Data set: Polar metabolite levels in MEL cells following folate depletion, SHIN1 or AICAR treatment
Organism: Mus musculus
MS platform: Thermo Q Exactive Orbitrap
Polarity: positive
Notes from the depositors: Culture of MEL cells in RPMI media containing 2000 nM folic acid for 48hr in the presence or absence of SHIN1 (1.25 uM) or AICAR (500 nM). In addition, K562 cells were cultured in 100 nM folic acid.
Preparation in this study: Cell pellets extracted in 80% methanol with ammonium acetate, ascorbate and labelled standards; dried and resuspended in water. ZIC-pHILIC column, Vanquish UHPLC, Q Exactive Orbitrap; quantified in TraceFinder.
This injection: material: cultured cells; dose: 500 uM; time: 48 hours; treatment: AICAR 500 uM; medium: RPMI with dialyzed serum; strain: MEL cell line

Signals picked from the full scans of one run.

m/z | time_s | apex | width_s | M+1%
277.056 | 172 | 2.8e5 | 7 | -
292.029 | 172 | 2.7e5 | 10 | -
329.070 | 172 | 2.6e5 | 4 | -
263.088 | 172 | 2.5e5 | 10 | -
274.075 | 172 | 2.5e5 | 6 | -
227.055 | 172 | 2.5e5 | 6 | -
154.050 | 174 | 1.1e6 | 17 | -
351.120 | 174 | 8.6e5 | 7 | 24
258.061 | 174 | 7.2e5 | 19 | -
236.077 | 174 | 3.3e5 | 17 | -
382.115 | 174 | 2.7e5 | 6 | -
333.129 | 174 | 2.5e5 | 10 | -
286.311 | 174 | 2.4e5 | 21 | -
179.043 | 175 | 1.1e6 | 14 | -
288.135 | 175 | 4.1e5 | 14 | -
226.119 | 175 | 3.0e5 | 14 | -
334.077 | 175 | 2.9e5 | 21 | -
91.717 | 175 | 2.7e5 | 7 | -
352.088 | 175 | 2.4e5 | 11 | -
248.077 | 177 | 2.4e6 | 20 | 18
199.079 | 177 | 8.7e5 | 14 | -
265.108 | 177 | 7.0e5 | 6 | -
285.089 | 177 | 6.2e5 | 7 | -
316.084 | 177 | 4.1e5 | 9 | -
773.588 | 177 | 4.0e5 | 17 | -
235.108 | 177 | 3.5e5 | 10 | -
285.058 | 177 | 3.2e5 | 13 | -
226.180 | 177 | 3.1e5 | 7 | -
274.112 | 177 | 3.1e5 | 7 | -
329.098 | 177 | 5.5e5 | 20 | 9
107.024 | 178 | 2.0e6 | 13 | -
118.050 | 178 | 1.2e6 | 17 | -
166.061 | 178 | 1.1e6 | 13 | -
158.058 | 178 | 9.6e5 | 14 | -
148.051 | 178 | 9.6e5 | 11 | -
246.061 | 178 | 9.5e5 | 21 | -
233.077 | 178 | 6.7e5 | 17 | -
190.108 | 178 | 4.7e5 | 50 | -
283.110 | 178 | 3.8e5 | 10 | -
780.553 | 178 | 3.4e5 | 17 | -
